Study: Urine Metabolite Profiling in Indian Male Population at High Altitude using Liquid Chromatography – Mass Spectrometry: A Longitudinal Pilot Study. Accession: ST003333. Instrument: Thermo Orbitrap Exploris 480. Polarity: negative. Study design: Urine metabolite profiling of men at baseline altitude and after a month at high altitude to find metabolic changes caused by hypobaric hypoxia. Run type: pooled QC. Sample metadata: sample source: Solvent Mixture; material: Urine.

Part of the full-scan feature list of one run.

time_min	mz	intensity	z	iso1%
6.27	283.1541	7.5e6	-	-
6.27	635.2364	6.3e6	1	40
6.27	571.1471	4.8e6	1	37
6.27	259.0272	4.6e6	-	-
6.27	725.2274	4.2e6	-	-
6.27	333.1180	3.6e6	-	-
6.27	453.1385	3.5e6	-	-
6.27	237.1236	1.7e6	-	-
6.27	407.1542	1.6e6	-	-
6.29	631.1678	1.2e7	1	31
6.29	430.1160	5.8e6	-	-
6.29	615.2752	4.0e6	-	-
6.29	587.1419	2.6e6	-	-
6.29	256.1313	2.4e6	-	-
6.29	615.3115	1.8e6	-	-
6.30	199.8042	1.3e7	-	-
6.30	347.1334	1.3e7	1	17
6.30	399.1645	1.2e7	1	14
6.30	217.0168	9.0e6	-	-
6.30	187.0021	7.5e6	-	-
6.30	587.1784	6.4e6	-	-
6.30	601.1572	3.7e6	-	-
6.30	201.8013	3.2e6	-	-
6.30	273.0064	3.1e6	-	-
6.30	293.0148	3.0e6	-	-
6.30	232.0276	2.1e6	-	-
6.30	671.1990	1.8e6	-	-
6.30	160.8414	1.8e6	-	-
6.30	647.1634	1.8e6	-	-
6.30	391.1418	1.7e6	-	-
6.30	435.0586	1.6e6	-	-
6.32	215.0917	1.2e7	-	-
6.32	483.1854	4.3e6	-	-
6.32	417.1386	3.8e6	-	-
6.32	415.1230	3.5e6	-	-
6.32	627.1732	2.6e6	-	-
6.32	171.1020	2.4e6	-	-
6.32	255.0865	2.1e6	-	-
6.32	617.1524	2.1e6	-	-
6.34	206.0814	1.0e7	-	-
